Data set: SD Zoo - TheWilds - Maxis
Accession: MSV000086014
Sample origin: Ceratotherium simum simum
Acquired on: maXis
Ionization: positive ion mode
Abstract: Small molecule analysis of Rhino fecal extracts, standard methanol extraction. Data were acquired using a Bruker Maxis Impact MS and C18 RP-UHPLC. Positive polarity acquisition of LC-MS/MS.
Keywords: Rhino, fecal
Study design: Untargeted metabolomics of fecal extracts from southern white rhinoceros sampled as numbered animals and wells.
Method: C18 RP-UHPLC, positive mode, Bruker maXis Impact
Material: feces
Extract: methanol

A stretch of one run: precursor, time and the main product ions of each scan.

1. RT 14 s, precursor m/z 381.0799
118.087 100%
143.020 4%
155.022 4%
156.043 3%
161.030 6%
173.030 5%
192.056 4%
200.045 11%
203.051 10%
206.885 4%
248.897 10%
266.161 4%
381.081 16%

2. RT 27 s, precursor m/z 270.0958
110.035 4%
121.067 4%
133.067 3%
135.032 10%
136.063 100%
137.051 4%
137.064 7%
145.064 4%
152.057 46%
153.042 4%
153.060 3%
160.077 6%
169.052 6%
188.072 5%
270.096 3%

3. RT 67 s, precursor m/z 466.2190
144.082 6%
146.061 23%
159.094 8%
188.071 100%
189.075 17%
205.097 17%
284.111 6%

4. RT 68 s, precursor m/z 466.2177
144.084 4%
146.059 26%
159.094 6%
188.071 100%
189.075 11%
205.096 18%
206.102 4%
284.112 10%
318.086 4%

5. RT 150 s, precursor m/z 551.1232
135.046 4%
145.029 5%
163.040 100%
164.044 10%
273.027 5%
393.049 5%
405.070 3%
411.060 11%
429.071 11%

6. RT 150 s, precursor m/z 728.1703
163.040 57%
164.043 5%
355.103 5%
374.077 6%
377.085 100%
378.089 13%
585.113 3%

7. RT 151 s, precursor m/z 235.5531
89.039 20%
98.975 3%
107.049 6%
117.034 15%
123.013 5%
124.991 26%
127.006 3%
135.046 40%
136.059 3%
143.004 20%
145.029 25%
146.035 5%
151.007 3%
152.986 4%
161.014 13%
163.040 100%
164.042 12%
167.003 8%
169.014 4%
170.998 10%
185.015 11%
187.028 7%
189.008 6%
200.982 3%
203.023 8%
213.006 8%
231.019 14%

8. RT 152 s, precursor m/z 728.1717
163.040 46%
164.043 4%
215.053 3%
355.104 4%
374.077 4%
377.085 100%
378.089 12%

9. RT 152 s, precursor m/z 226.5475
79.055 9%
89.041 14%
95.049 8%
107.049 7%
110.977 5%
117.035 39%
123.078 6%
124.992 31%
126.970 6%
131.004 5%
133.068 7%
135.045 67%
136.048 9%
138.094 7%
143.003 17%
145.028 31%
151.039 7%
152.987 5%
161.015 12%
163.040 100%
164.046 16%
170.998 10%
179.022 5%
180.073 6%
181.062 8%
185.013 11%
213.006 5%

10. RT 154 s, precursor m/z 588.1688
163.040 22%
177.056 4%
215.053 7%
234.075 40%
235.076 5%
359.079 4%
377.084 100%
378.085 20%
379.093 6%
381.111 6%

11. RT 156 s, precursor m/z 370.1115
93.073 5%
105.034 9%
117.035 4%
131.002 3%
135.045 17%
145.028 24%
146.032 3%
147.040 6%
163.040 100%
164.046 7%
177.056 21%
178.064 3%
179.073 4%
181.051 5%
207.061 3%
237.025 3%
269.134 3%
271.042 6%
299.110 5%
326.120 6%
343.099 6%
370.112 8%

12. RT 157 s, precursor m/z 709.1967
135.045 7%
139.041 6%
145.028 6%
157.051 7%
163.040 100%
164.043 16%
177.056 8%
203.038 7%
209.154 4%
251.069 6%
269.083 10%
279.065 6%
291.043 4%
295.061 87%
296.062 24%
297.075 10%
313.074 12%
323.027 3%
323.062 3%
323.143 4%
324.058 4%
325.070 3%
341.066 15%
359.075 9%
377.088 5%
395.130 4%
441.125 6%
447.112 7%

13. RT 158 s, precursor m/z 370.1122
97.065 4%
105.035 17%
109.066 4%
117.034 9%
123.045 4%
135.045 17%
145.029 52%
146.032 7%
147.045 4%
163.039 100%
164.045 5%
167.032 4%
177.056 43%
178.074 11%
179.072 10%
185.091 4%
197.081 4%
218.119 4%
227.051 4%
271.043 18%
291.038 6%
326.126 11%
343.104 10%
370.113 9%

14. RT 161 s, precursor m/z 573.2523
159.089 4%
163.039 4%
177.056 4%
181.051 19%
267.122 5%
307.063 3%
325.135 5%
339.085 4%
347.180 3%
365.105 4%
440.138 3%
441.114 4%
570.227 6%
571.170 8%
571.234 6%
573.253 100%

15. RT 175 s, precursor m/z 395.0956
219.063 3%
393.211 100%
395.094 12%

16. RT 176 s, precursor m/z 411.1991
98.976 4%
119.050 3%
133.099 2%
137.060 3%
147.045 33%
165.132 3%
203.051 3%
208.058 3%
219.015 3%
225.074 3%
259.088 3%
260.089 2%
291.159 2%
409.182 22%
411.199 100%

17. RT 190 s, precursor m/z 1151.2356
177.054 20%
178.058 3%
206.057 3%
207.069 3%
260.068 34%
261.070 5%
271.061 100%
272.064 10%
273.068 5%
291.090 4%
299.051 4%
303.048 6%
335.078 9%
339.086 3%
353.086 52%
354.089 12%
413.080 3%
447.050 3%
447.092 32%
448.108 5%
449.109 8%
623.126 12%
624.130 7%
799.167 20%
800.167 8%
975.218 4%
1151.236 13%

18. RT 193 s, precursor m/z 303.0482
117.032 7%
121.028 11%
123.043 8%
123.080 7%
123.116 9%
131.001 7%
137.026 16%
137.061 8%
145.028 12%
147.043 29%
149.098 6%
153.018 6%
157.013 11%
160.990 9%
167.103 7%
169.033 6%
179.000 10%
185.060 9%
201.063 7%
215.021 6%
225.055 6%
228.054 6%
228.134 6%
229.051 14%
257.045 15%
285.042 8%
288.158 8%
303.052 100%

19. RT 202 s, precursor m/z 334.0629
105.072 4%
121.068 4%
124.991 4%
131.049 4%
136.058 4%
137.061 8%
138.063 3%
142.998 3%
145.029 7%
152.989 3%
154.025 3%
158.997 3%
166.076 3%
177.053 9%
181.048 3%
197.068 6%
212.078 3%
259.085 6%
260.094 3%
287.054 20%
289.096 11%
290.103 4%
303.077 7%
317.094 100%
318.096 35%
319.103 8%

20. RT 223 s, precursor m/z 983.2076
301.072 63%
302.075 11%
331.082 100%
332.085 17%
333.088 3%
477.103 48%
478.108 11%
507.113 72%
508.118 18%
509.120 3%

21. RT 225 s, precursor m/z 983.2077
301.072 60%
302.077 10%
331.082 100%
332.086 17%
333.088 4%
477.104 42%
478.108 12%
479.112 4%
507.114 70%
508.118 20%
509.116 3%

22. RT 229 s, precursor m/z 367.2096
93.073 4%
95.047 5%
97.029 100%
98.976 4%
105.034 36%
105.074 5%
123.044 14%
133.104 5%
137.060 8%
139.045 5%
147.118 4%
148.083 4%
149.096 6%
151.039 6%
175.031 6%
177.054 4%
179.066 5%
195.103 7%
201.058 6%
207.065 18%
207.141 17%
237.106 6%
237.163 5%
307.156 5%
331.087 5%
348.228 6%
365.196 20%
367.209 59%

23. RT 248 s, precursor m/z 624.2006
300.064 8%
315.087 100%
316.091 18%
622.029 10%

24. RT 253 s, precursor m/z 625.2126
151.076 6%
177.056 5%
315.087 47%
316.091 8%
393.971 4%
475.993 4%
477.992 5%
540.008 11%
541.009 3%
558.016 4%
622.029 100%
623.032 22%

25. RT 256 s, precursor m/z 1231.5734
85.030 5%
127.040 8%
145.050 84%
187.149 9%
189.165 9%
201.164 9%
203.180 8%
205.160 14%
207.176 7%
233.154 8%
247.171 11%
279.106 7%
307.105 8%
395.297 16%
407.333 25%
408.334 6%
423.327 26%
424.330 7%
435.326 76%
436.330 26%
453.338 100%
454.341 33%
471.347 13%
597.378 18%
598.383 8%
611.358 7%
615.388 13%
791.418 9%

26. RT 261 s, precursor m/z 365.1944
95.088 1%
118.062 2%
123.043 3%
133.102 2%
135.082 2%
137.056 2%
149.096 2%
167.073 2%
179.065 3%
183.118 2%
191.025 2%
197.077 2%
211.141 2%
307.153 3%
344.217 2%
346.272 2%
349.170 2%
363.180 5%
365.193 100%

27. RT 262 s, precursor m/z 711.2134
121.064 4%
123.045 14%
147.045 29%
148.050 4%
149.060 3%
151.076 100%
152.080 12%
165.055 46%
166.059 5%
173.059 5%
177.090 11%
189.056 17%
193.086 12%
215.069 4%
231.066 10%
299.129 5%
311.129 14%
323.079 3%
323.127 5%
329.139 8%
335.076 6%
353.139 9%
377.141 5%
394.143 4%
395.150 13%

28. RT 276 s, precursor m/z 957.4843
111.045 9%
129.056 16%
141.019 15%
147.066 24%
159.030 8%
187.150 7%
191.180 8%
205.160 10%
225.075 7%
247.170 16%
261.185 11%
279.108 12%
379.302 8%
393.316 18%
395.335 11%
397.310 7%
411.329 14%
419.335 7%
421.310 11%
437.342 46%
438.347 20%
439.323 31%
440.320 8%
455.353 75%
456.357 20%
457.333 100%
458.338 30%
473.366 8%

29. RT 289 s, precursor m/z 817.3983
137.059 2%
147.043 2%
197.082 3%
233.125 2%
239.058 3%
251.126 2%
295.144 2%
311.154 2%
313.055 8%
314.060 3%
331.065 43%
332.066 7%
333.194 2%
349.076 2%
351.218 3%
365.028 2%
367.174 3%
382.333 2%
385.191 2%
391.256 2%
489.231 2%
491.245 3%
509.326 27%
510.331 4%
511.332 2%
814.371 2%
815.402 3%
817.397 100%

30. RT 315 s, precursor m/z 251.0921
104.065 6%
111.042 6%
119.051 6%
119.086 8%
124.086 8%
134.074 6%
137.058 25%
147.116 6%
161.098 9%
162.069 100%
163.074 12%
163.111 7%
164.045 8%
165.054 9%
177.055 16%
178.055 9%
190.063 30%
193.049 86%
193.086 10%
194.055 13%
196.061 8%
203.037 11%
206.057 19%
218.060 11%
221.046 20%
236.070 70%
237.073 8%
251.090 22%

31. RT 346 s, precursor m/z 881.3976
407.175 4%
437.193 58%
438.198 16%
467.195 100%
468.199 29%
469.202 5%

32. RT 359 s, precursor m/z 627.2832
123.042 2%
123.081 1%
179.069 1%
193.041 1%
195.101 1%
209.080 1%
237.109 1%
253.104 1%
265.106 1%
323.145 1%
436.239 1%
481.232 1%
495.242 1%
496.266 1%
507.235 2%
508.243 2%
539.223 1%
549.251 1%
567.262 15%
568.263 6%
569.265 1%
599.289 1%
609.259 2%
610.264 1%
624.033 6%
625.046 2%
625.319 2%
627.280 100%

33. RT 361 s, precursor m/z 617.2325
195.103 9%
253.141 10%
264.968 8%
267.117 8%
282.981 20%
283.015 8%
285.230 7%
300.990 24%
317.179 18%
318.180 7%
325.157 8%
331.956 9%
335.190 8%
337.279 9%
351.962 16%
353.968 8%
369.196 8%
391.215 14%
393.974 17%
413.982 13%
415.972 7%
455.989 23%
475.994 24%
477.988 23%
540.008 100%
558.019 29%
615.357 14%
617.228 74%

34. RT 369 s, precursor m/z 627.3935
315.164 37%
316.168 7%
333.174 100%
334.178 22%
335.180 3%
351.185 58%
352.188 12%

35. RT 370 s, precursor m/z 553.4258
95.087 10%
109.102 11%
117.070 8%
119.086 13%
121.102 11%
131.086 11%
133.102 12%
135.117 9%
143.086 8%
145.102 19%
147.117 10%
157.101 15%
159.117 20%
169.102 14%
171.118 19%
173.134 15%
183.117 8%
185.133 19%
187.149 14%
197.133 10%
199.150 11%
213.162 8%
315.236 8%
341.248 14%
369.280 9%
517.406 9%
535.414 15%
553.424 100%

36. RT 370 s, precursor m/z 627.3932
315.163 33%
316.168 7%
333.175 100%
334.178 21%
351.184 72%
352.186 13%

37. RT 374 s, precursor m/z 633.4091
99.044 3%
121.066 3%
137.057 6%
197.082 5%
211.093 4%
237.109 7%
251.128 3%
269.113 5%
311.151 4%
313.161 4%
317.211 6%
318.211 4%
321.169 6%
333.168 9%
335.183 5%
337.171 18%
339.149 9%
339.192 100%
339.256 5%
340.195 19%
341.155 4%
343.175 3%
351.186 5%
355.184 5%
385.181 4%
631.346 6%

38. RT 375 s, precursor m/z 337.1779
95.086 5%
121.071 5%
123.041 4%
131.088 4%
143.084 4%
171.033 5%
213.044 4%
269.109 4%
279.160 4%
317.172 4%
335.181 6%
335.221 15%
337.176 100%

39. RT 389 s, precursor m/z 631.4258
181.085 4%
317.179 29%
318.184 4%
335.190 100%
336.193 19%
337.176 3%
337.189 4%
353.201 77%
354.206 14%
371.212 3%
595.400 3%

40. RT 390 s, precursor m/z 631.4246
317.179 30%
318.184 7%
335.191 100%
336.194 18%
337.184 4%
353.201 85%
354.204 15%

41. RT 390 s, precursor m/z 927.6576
317.181 25%
318.182 3%
335.190 84%
336.192 17%
337.182 4%
341.208 16%
353.201 100%
354.205 18%
371.212 14%
372.215 6%
595.403 41%
596.408 13%
597.413 4%
613.413 23%
614.417 11%
631.419 26%
632.427 10%

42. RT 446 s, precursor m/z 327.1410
77.006 14%
121.063 17%
123.082 12%
139.075 18%
165.054 10%
184.208 11%
186.223 100%
187.223 23%
237.110 15%
267.123 21%
325.158 14%

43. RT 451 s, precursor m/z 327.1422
81.071 6%
111.035 6%
123.041 16%
123.080 9%
139.087 7%
184.203 10%
186.222 100%
187.225 18%
197.077 14%
237.107 7%
237.133 8%
267.122 11%

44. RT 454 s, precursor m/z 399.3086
87.048 2%
121.068 2%
123.042 12%
137.059 4%
137.096 3%
147.116 3%
165.058 2%
179.068 5%
181.082 3%
183.063 2%
193.081 5%
207.101 4%
209.077 9%
211.092 3%
223.094 4%
237.110 8%
251.087 3%
251.124 6%
267.119 3%
268.120 3%
287.125 3%
302.205 3%
304.197 2%
311.192 2%
340.354 3%
343.215 3%
365.154 2%
399.308 100%

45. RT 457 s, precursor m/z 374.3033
219.110 4%
317.176 15%
335.188 9%
374.303 100%

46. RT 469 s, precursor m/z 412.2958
109.103 5%
123.042 19%
137.058 5%
139.070 6%
157.103 5%
175.145 6%
179.102 7%
193.080 6%
195.099 8%
209.078 10%
223.097 11%
235.097 8%
237.110 12%
249.114 5%
253.103 5%
297.129 7%
313.206 22%
331.218 28%
349.227 7%
353.269 5%
376.319 100%
377.321 28%

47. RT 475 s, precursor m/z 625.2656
393.973 4%
455.989 4%
466.237 4%
475.997 5%
477.989 5%
493.260 4%
521.254 3%
538.260 11%
539.265 4%
540.007 12%
558.015 3%
565.245 8%
566.250 6%
622.028 100%
623.031 24%
625.266 17%

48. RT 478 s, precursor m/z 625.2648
393.972 3%
475.995 4%
477.990 5%
538.256 3%
540.003 14%
558.017 6%
622.029 100%
623.032 27%
625.270 3%

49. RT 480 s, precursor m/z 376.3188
231.185 5%
319.197 11%
376.320 100%

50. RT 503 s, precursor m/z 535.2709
123.042 12%
123.082 9%
167.109 5%
177.088 5%
179.065 8%
191.027 6%
195.099 11%
197.080 5%
209.080 11%
211.093 6%
222.121 5%
223.063 6%
223.096 7%
237.110 12%
251.128 8%
266.998 6%
267.118 10%
269.139 6%
307.146 7%
337.154 5%
437.263 6%
532.361 7%
533.269 12%
533.341 8%
533.456 6%
535.272 100%

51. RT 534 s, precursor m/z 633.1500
123.042 10%
137.058 5%
179.103 5%
181.085 4%
193.083 4%
195.098 12%
197.077 11%
211.095 4%
235.134 5%
237.111 7%
239.128 5%
253.103 4%
277.142 4%
287.009 4%
295.152 4%
301.063 5%
305.101 4%
311.151 8%
323.146 7%
325.167 5%
327.140 6%
327.170 4%
329.156 8%
353.193 4%
355.071 4%
357.068 4%
386.190 4%
633.151 100%
